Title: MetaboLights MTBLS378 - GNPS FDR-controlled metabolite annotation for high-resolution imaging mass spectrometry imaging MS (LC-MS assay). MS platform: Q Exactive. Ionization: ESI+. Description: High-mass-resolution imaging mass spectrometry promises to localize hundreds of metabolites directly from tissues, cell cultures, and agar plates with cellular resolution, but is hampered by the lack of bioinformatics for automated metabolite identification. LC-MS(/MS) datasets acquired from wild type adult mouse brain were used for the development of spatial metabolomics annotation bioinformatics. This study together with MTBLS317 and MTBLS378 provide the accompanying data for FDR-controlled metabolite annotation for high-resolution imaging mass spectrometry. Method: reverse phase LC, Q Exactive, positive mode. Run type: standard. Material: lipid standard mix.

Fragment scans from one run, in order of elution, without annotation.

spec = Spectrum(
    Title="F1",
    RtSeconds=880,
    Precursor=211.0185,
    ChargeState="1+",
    ions=[(211.0188, 100), (173.0033, 55), (173.7910, 4)]
)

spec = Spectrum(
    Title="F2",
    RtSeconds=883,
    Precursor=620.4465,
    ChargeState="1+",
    ions=[(408.3839, 100), (184.0736, 96), (390.3731, 57), (264.2688, 42), (602.4372, 13), (185.0771, 5), (168.1382, 5)]
)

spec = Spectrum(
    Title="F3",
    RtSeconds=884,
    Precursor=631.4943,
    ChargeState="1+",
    ions=[(184.0736, 100), (613.4835, 30), (631.4943, 27), (337.2739, 26), (351.2532, 17), (277.2168, 15), (517.3898, 6), (70.9370, 6), (227.1278, 6), (185.0770, 5), (515.4099, 5)]
)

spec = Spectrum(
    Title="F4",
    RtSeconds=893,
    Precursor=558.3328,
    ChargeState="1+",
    ions=[(460.3557, 100), (184.0735, 93), (540.3201, 25), (316.2399, 20), (334.2511, 13)]
)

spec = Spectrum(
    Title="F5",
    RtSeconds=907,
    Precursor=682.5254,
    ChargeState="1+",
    ions=[(184.0735, 100), (337.2739, 23), (229.1436, 19), (491.3721, 11), (185.0768, 6)]
)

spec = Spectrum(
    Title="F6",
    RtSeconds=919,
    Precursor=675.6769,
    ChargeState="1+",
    ions=[(184.0736, 100), (185.0771, 16), (338.3416, 9)]
)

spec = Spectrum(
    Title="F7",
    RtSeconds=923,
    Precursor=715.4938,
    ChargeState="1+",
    ions=[(617.5146, 100), (184.0735, 86), (279.2323, 11), (185.0773, 8), (353.2683, 7), (339.2893, 7), (183.1382, 6), (493.3879, 4)]
)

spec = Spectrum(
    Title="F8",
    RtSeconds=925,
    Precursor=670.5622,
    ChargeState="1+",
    ions=[(184.0735, 100), (355.2846, 80), (635.5256, 51), (299.2574, 9), (185.0772, 5)]
)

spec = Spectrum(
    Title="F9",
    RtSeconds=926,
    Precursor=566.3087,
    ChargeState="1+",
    ions=[(184.0735, 100), (566.3065, 28)]
)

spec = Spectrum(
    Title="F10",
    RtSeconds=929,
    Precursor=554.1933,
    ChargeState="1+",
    ions=[(184.0736, 100), (70.9135, 24), (536.5223, 24), (223.0634, 19), (225.0611, 14), (357.0683, 9), (301.0595, 9), (355.0707, 8), (299.0632, 5), (535.5137, 4)]
)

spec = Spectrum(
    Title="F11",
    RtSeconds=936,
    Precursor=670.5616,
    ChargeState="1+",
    ions=[(184.0735, 100), (355.2844, 84), (635.5256, 56), (299.2593, 9), (72.0151, 6), (185.0776, 6)]
)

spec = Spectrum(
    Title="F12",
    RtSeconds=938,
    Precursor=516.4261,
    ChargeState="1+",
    ions=[(70.9012, 100), (184.0735, 83), (292.3001, 44), (264.2704, 42), (418.4048, 14), (416.1227, 7), (418.3106, 7), (341.3050, 6), (266.1825, 6), (203.9224, 6)]
)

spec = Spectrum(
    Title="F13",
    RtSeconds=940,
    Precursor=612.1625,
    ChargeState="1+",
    ions=[(355.0701, 100), (184.0735, 83), (299.0617, 71), (223.0639, 67), (297.0826, 47), (371.1012, 21), (281.0508, 14), (373.0826, 6)]
)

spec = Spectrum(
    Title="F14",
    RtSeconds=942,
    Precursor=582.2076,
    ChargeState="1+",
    ions=[(237.0794, 100), (184.0736, 74), (311.0980, 6)]
)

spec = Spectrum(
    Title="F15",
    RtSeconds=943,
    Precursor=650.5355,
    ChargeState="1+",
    ions=[(184.0735, 100), (337.2742, 17), (335.2590, 12), (615.5011, 11), (597.4839, 5), (261.2211, 4)]
)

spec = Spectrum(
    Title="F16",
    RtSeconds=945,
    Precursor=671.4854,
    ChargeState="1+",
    ions=[(184.0734, 100), (583.3968, 40), (671.4872, 25), (597.4133, 15), (653.4758, 12), (71.0511, 9), (71.0467, 6), (185.0774, 5)]
)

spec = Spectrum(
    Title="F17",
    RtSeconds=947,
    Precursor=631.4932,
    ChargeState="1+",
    ions=[(184.0735, 100), (631.4979, 15), (613.4830, 15), (337.2740, 12), (277.2160, 8), (351.2523, 6), (185.0768, 6), (531.4036, 5)]
)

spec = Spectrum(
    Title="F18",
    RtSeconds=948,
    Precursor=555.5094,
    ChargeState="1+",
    ions=[(184.0735, 100), (492.4410, 94), (264.2683, 64), (390.3734, 49), (537.5281, 10), (111.0881, 8), (452.9940, 7), (238.0116, 7), (224.8363, 6), (534.6345, 6), (159.1736, 6), (134.0082, 6), (133.8641, 6)]
)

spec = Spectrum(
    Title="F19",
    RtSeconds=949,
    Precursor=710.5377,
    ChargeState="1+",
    ions=[(184.0735, 100), (531.4067, 15), (337.2739, 12), (381.2812, 7), (335.2596, 5), (277.2168, 5), (261.2225, 5)]
)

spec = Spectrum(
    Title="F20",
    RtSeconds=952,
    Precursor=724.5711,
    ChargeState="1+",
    ions=[(184.0735, 100), (76.0765, 54), (58.0661, 12), (185.0770, 11)]
)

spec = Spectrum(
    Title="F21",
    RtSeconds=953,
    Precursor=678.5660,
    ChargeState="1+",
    ions=[(184.0735, 100), (337.2740, 33), (615.4976, 30), (335.2586, 26), (261.2216, 14), (597.4866, 9), (243.2110, 5), (185.0774, 5)]
)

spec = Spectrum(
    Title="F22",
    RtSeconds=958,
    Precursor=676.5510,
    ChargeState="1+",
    ions=[(613.4831, 100), (184.0735, 62), (337.2739, 58), (351.2532, 45), (277.2163, 40), (179.1431, 23), (185.0770, 12), (186.0778, 5), (295.2269, 5)]
)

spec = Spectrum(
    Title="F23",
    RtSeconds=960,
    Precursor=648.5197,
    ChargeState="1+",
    ions=[(613.4831, 100), (337.2739, 59), (184.0735, 52), (277.2162, 41), (351.2529, 33), (179.1431, 31), (491.3739, 16), (531.4022, 4)]
)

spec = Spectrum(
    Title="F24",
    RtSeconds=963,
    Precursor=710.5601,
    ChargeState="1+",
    ions=[(184.0734, 100), (491.3737, 13), (337.2738, 12), (615.4963, 5), (185.0771, 4)]
)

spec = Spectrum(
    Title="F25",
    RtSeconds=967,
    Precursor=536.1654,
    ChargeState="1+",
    ions=[(184.0735, 100), (299.0619, 99), (415.0382, 33), (503.1055, 28), (281.0516, 16), (167.0556, 10), (359.0280, 8), (239.8390, 5), (375.1844, 5), (239.0959, 5), (176.0085, 4), (149.0454, 4)]
)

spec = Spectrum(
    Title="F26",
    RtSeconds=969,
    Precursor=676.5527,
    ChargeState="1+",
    ions=[(613.4830, 100), (184.0735, 85), (277.2163, 71), (337.2737, 54), (351.2531, 41), (185.0770, 19), (186.0779, 10)]
)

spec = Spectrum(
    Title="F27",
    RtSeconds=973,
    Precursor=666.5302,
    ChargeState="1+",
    ions=[(184.0735, 100), (491.3740, 18), (351.2532, 13), (337.2750, 12), (631.4932, 10), (355.2836, 8), (185.0773, 6), (615.4993, 6)]
)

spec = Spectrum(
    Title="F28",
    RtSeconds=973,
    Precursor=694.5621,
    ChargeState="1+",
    ions=[(184.0734, 100), (491.3726, 13), (71.0005, 11), (185.0773, 6), (337.2744, 5)]
)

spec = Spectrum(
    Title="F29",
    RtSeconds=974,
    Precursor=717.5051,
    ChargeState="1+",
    ions=[(184.0735, 100), (619.5298, 25), (601.5201, 12)]
)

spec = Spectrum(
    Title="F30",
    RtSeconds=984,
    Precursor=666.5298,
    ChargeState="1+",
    ions=[(184.0735, 100), (355.2847, 47), (351.2534, 47), (631.4947, 46), (277.2173, 10)]
)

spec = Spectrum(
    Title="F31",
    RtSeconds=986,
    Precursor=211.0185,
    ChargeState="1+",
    ions=[(211.0189, 100), (173.0028, 64), (96.7121, 20), (85.8490, 4), (138.2254, 4)]
)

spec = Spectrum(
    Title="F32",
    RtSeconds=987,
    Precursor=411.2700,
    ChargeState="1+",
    ions=[(155.0106, 100), (394.2435, 52), (240.2399, 26), (156.0139, 17), (265.2722, 4), (266.2753, 4)]
)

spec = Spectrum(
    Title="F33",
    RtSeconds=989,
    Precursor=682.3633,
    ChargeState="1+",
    ions=[(184.0736, 100), (71.0515, 15), (637.3016, 13), (185.0775, 6)]
)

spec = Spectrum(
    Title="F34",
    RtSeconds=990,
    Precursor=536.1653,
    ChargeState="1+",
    ions=[(184.0737, 100), (299.0624, 96), (70.9179, 43), (415.0374, 34), (503.1075, 30), (70.9134, 17), (281.0519, 10), (167.0564, 9), (359.0274, 8), (223.0648, 8), (149.0457, 6), (239.0951, 5), (313.2621, 5), (368.8506, 5), (358.8768, 5), (102.9180, 4)]
)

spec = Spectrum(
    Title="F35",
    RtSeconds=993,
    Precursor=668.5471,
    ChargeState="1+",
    ions=[(184.0735, 100), (339.2906, 31), (533.4206, 25), (493.3887, 14), (335.2590, 10)]
)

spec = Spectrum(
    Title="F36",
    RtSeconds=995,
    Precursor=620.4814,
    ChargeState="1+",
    ions=[(264.2688, 100), (184.0735, 76), (602.4711, 15), (70.9547, 10), (502.4964, 9), (70.9502, 7)]
)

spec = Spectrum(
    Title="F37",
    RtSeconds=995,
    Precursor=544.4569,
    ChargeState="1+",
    ions=[(442.3451, 100), (184.0735, 38)]
)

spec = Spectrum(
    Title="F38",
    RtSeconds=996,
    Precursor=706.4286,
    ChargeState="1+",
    ions=[(184.0736, 100), (185.0771, 19), (186.0779, 15)]
)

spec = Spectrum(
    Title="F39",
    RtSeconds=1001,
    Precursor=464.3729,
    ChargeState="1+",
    ions=[(177.0547, 100), (184.0734, 59), (431.0871, 45), (361.0266, 32), (195.0652, 31), (213.0758, 19), (185.0772, 15), (71.0864, 14), (348.3261, 14), (57.0707, 13), (149.0595, 12), (366.3357, 12), (85.1020, 11), (225.1000, 10), (446.3026, 10), (447.1185, 9), (264.2693, 8), (135.0445, 8), (359.0291, 6), (226.1036, 5), (360.0301, 5), (343.0166, 4)]
)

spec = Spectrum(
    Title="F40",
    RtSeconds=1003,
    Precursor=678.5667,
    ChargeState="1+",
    ions=[(184.0735, 100), (185.0771, 15), (337.2741, 11), (615.4984, 8)]
)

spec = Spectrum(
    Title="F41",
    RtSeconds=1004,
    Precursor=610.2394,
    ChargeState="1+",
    ions=[(237.0795, 100), (355.0702, 29), (184.0735, 26), (311.0987, 11), (299.0619, 9), (70.9462, 7), (70.9418, 6), (239.0962, 5), (264.2688, 4), (371.1032, 4)]
)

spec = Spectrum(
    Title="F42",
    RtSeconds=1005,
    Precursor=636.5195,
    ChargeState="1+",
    ions=[(184.0734, 100), (521.4571, 67), (307.2630, 39), (321.2427, 12), (585.4890, 6), (95.0861, 5), (277.2181, 5), (305.2505, 4)]
)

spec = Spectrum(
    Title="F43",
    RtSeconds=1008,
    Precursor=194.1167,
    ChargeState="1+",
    ions=[(194.1177, 100), (135.0444, 10), (101.0603, 9), (112.9447, 7), (104.0832, 6)]
)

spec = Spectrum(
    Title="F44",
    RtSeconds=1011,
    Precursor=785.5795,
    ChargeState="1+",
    ions=[(184.0735, 100), (185.0770, 21), (186.0779, 14), (785.5788, 6)]
)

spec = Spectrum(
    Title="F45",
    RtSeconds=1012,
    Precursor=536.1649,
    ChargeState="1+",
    ions=[(299.0617, 100), (184.0736, 44), (415.0370, 33), (503.1078, 20), (71.0896, 19), (71.0937, 19), (167.0555, 13), (281.0524, 10), (359.0293, 7), (71.0146, 5), (149.0450, 5), (223.0647, 5)]
)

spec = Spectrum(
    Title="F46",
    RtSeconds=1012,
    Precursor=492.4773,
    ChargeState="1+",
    ions=[(492.4788, 100), (474.4676, 71), (184.0733, 46), (315.7947, 5), (52.0771, 5), (50.8952, 4)]
)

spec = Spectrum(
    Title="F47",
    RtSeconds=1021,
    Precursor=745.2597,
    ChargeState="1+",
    ions=[(184.0735, 100), (430.0894, 48), (356.0705, 41), (355.0701, 40), (429.0889, 31), (372.1014, 24), (359.0288, 21), (371.1021, 18), (360.0294, 16), (299.0630, 11), (185.0771, 8), (446.1214, 7), (621.4838, 7), (300.0637, 7), (223.0651, 5), (239.0951, 5), (297.0826, 5), (298.0827, 4), (341.0172, 4), (146.9821, 4)]
)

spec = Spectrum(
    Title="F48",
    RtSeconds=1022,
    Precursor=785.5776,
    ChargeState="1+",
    ions=[(184.0735, 100), (185.0769, 34), (186.0777, 26), (785.5791, 9)]
)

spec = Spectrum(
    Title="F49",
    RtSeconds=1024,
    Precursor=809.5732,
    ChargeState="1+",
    ions=[(184.0735, 100), (448.3383, 18), (510.2939, 13), (447.3341, 11), (509.2909, 9), (185.0768, 5), (809.5743, 5)]
)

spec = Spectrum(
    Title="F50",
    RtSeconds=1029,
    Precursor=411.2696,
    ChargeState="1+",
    ions=[(155.0104, 100), (394.2436, 67), (240.2401, 25), (156.0135, 21), (71.1001, 14), (71.1043, 8)]
)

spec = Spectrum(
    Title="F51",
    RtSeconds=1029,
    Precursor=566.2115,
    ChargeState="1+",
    ions=[(237.0794, 100), (184.0734, 53), (311.0981, 4)]
)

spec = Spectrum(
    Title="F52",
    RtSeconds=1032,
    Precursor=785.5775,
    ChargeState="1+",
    ions=[(184.0735, 100), (185.0770, 27), (186.0779, 19), (785.5785, 8)]
)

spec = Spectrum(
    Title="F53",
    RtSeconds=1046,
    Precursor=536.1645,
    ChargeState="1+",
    ions=[(299.0619, 100), (415.0369, 30), (503.1078, 23), (281.0509, 15), (167.0555, 14), (359.0284, 11), (149.0450, 8), (239.0951, 8), (223.0638, 5), (519.1392, 4)]
)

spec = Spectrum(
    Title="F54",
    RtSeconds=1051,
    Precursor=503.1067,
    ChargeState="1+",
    ions=[(299.0618, 100), (415.0367, 49), (167.0555, 37), (149.0449, 21), (359.0283, 19), (281.0508, 15), (239.0949, 14), (344.9763, 10), (503.1076, 9), (91.0579, 7), (221.0843, 6)]
)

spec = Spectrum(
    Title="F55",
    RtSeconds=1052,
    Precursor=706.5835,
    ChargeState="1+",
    ions=[(184.0735, 100), (185.0770, 38), (186.0778, 32), (187.0811, 5)]
)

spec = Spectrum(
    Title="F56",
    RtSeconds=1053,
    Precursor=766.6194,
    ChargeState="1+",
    ions=[(184.0735, 100), (491.3734, 33), (337.2742, 21), (615.4965, 7), (335.2577, 6), (109.1013, 5), (185.0769, 5), (351.2542, 4), (277.2170, 4)]
)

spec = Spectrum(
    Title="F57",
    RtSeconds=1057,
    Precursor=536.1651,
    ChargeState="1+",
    ions=[(299.0619, 100), (415.0368, 31), (503.1078, 23), (281.0510, 14), (167.0555, 13), (359.0285, 11), (239.0949, 8), (149.0449, 8), (223.0636, 5)]
)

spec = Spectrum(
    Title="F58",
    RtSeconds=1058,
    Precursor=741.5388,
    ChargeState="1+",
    ions=[(184.0734, 100), (185.0770, 22), (682.4573, 13), (186.0780, 11), (104.1074, 8), (86.0970, 5), (162.9557, 4)]
)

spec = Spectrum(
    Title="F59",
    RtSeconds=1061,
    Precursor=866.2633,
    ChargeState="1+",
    ions=[(184.0735, 100), (355.0702, 27), (357.0680, 19), (237.0794, 15), (356.0706, 14), (371.1010, 11), (185.0771, 11), (299.0606, 9), (431.0869, 9), (373.1007, 8), (429.0890, 8), (359.0286, 7), (372.1019, 5), (430.0898, 5), (301.0587, 4), (238.0806, 4)]
)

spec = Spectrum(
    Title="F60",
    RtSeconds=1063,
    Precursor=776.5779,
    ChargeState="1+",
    ions=[(76.0765, 100), (184.0735, 43), (58.0661, 22), (603.5346, 6)]
)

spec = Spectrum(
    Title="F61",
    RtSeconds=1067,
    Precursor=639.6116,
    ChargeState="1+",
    ions=[(639.6124, 100), (283.2629, 14), (284.2668, 14), (312.2991, 12), (311.2951, 11), (184.0743, 7), (603.5441, 2), (420.2266, 1), (428.0400, 1), (189.9971, 1), (595.5943, 1)]
)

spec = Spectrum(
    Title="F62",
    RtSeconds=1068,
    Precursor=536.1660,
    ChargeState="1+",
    ions=[(299.0619, 100), (415.0369, 32), (503.1081, 22), (167.0556, 14), (281.0511, 13), (359.0278, 10), (149.0450, 9), (518.4922, 8), (239.0952, 8), (280.2633, 6), (519.1405, 4), (223.0634, 4)]
)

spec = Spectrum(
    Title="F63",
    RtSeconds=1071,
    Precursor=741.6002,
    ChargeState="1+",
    ions=[(741.6025, 100), (184.0736, 52), (104.1075, 35), (86.0974, 3), (264.2702, 2)]
)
